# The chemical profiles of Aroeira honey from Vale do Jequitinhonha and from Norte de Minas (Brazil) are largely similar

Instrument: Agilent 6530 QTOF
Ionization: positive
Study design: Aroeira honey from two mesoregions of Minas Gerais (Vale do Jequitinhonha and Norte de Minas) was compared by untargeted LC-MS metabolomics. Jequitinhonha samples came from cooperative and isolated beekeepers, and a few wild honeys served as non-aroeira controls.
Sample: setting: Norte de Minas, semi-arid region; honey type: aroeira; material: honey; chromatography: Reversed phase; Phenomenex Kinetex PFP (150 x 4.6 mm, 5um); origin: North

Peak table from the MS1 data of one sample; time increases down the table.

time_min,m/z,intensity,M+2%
1.18,133.065,1.1e3,-
1.18,213.182,9.0e2,-
1.18,237.221,8.5e2,-
1.19,105.034,1.9e3,-
1.19,124.041,1.0e3,-
1.19,187.877,9.0e2,-
1.19,137.132,8.9e2,-
1.20,221.117,1.2e3,-
1.21,167.033,2.1e3,-
1.21,250.086,2.0e3,-
1.21,111.044,1.9e3,-
1.21,392.288,1.9e3,-
1.21,115.038,1.2e3,-
1.21,338.343,1.2e3,-
1.21,295.264,1.1e3,-
1.22,114.066,1.5e3,-
1.22,271.206,9.8e2,-
1.23,106.974,1.4e3,-
1.23,141.002,1.0e3,-
1.23,447.346,8.9e2,-
1.24,273.221,1.4e3,-
1.25,385.343,9.2e2,-
1.25,216.123,8.6e2,-
1.26,127.039,2.2e3,-
1.26,371.316,1.6e3,-
1.26,122.968,1.3e3,-
1.26,152.981,1.2e3,-
1.26,168.952,8.5e2,-
1.27,203.053,3.1e3,-
1.27,129.055,1.7e3,-
1.28,265.023,9.2e2,-
1.30,109.028,2.3e3,-
1.31,132.100,1.1e3,-
1.32,382.148,1.6e3,-
1.32,106.970,1.1e3,-
1.32,122.966,2.5e3,-
1.32,125.930,1.5e3,-
1.32,144.102,1.1e3,-
1.32,271.262,9.7e2,-
1.33,122.096,3.3e3,-
1.33,109.944,2.2e3,-
1.33,297.240,2.1e3,-
1.33,315.156,1.6e3,-
1.33,213.185,1.3e3,-
1.33,113.059,1.1e3,-
1.33,135.081,1.1e3,-
1.33,121.092,1.0e3,-
1.33,125.925,8.7e2,-
1.33,177.163,8.6e2,-
1.34,273.185,1.8e3,-
1.34,235.170,1.2e3,-
1.34,105.070,1.1e3,-
1.34,257.191,9.3e2,-
1.34,107.086,8.8e2,-
1.34,126.968,8.5e2,-
1.36,127.073,1.3e3,-
1.36,152.058,8.6e2,-
1.37,161.095,1.1e3,-
1.37,218.932,9.3e2,-
1.37,309.123,1.2e3,-
1.37,353.304,1.0e3,-
1.37,101.060,9.6e2,-
1.37,158.002,9.2e2,-
1.37,132.002,8.6e2,-
1.39,106.974,9.5e2,-
1.39,142.949,9.4e2,-
1.39,193.929,9.4e2,-
1.39,297.279,8.8e2,-
1.40,154.976,1.0e3,-
1.41,110.009,1.3e3,-
1.41,223.064,1.1e3,-
1.41,233.138,9.3e2,-
1.43,309.121,9.9e2,-
1.44,141.958,1.2e3,-
1.44,445.793,9.0e2,-
1.44,121.098,8.8e2,-
1.45,115.038,1.1e3,-
1.47,193.932,1.3e3,-
1.47,198.931,1.2e3,-
1.47,168.950,8.6e2,-
1.48,419.316,2.2e3,-
1.50,109.943,2.4e3,-
1.50,104.958,9.5e2,-
1.51,126.966,1.2e3,-
1.51,142.906,1.1e3,-
1.51,233.135,8.5e2,-
1.52,279.160,2.8e3,-
1.52,151.030,1.2e3,-
1.52,235.170,9.4e2,-
1.52,261.045,8.8e2,-
1.53,151.028,1.6e3,-
1.53,271.264,1.2e3,-
1.53,255.268,1.2e3,-
1.53,172.864,9.2e2,-
1.53,135.081,1.4e3,-
1.53,161.096,8.6e2,-
1.54,315.157,1.3e3,-
1.54,257.248,1.3e3,-
1.55,414.268,1.6e3,-
1.56,558.433,9.2e2,-
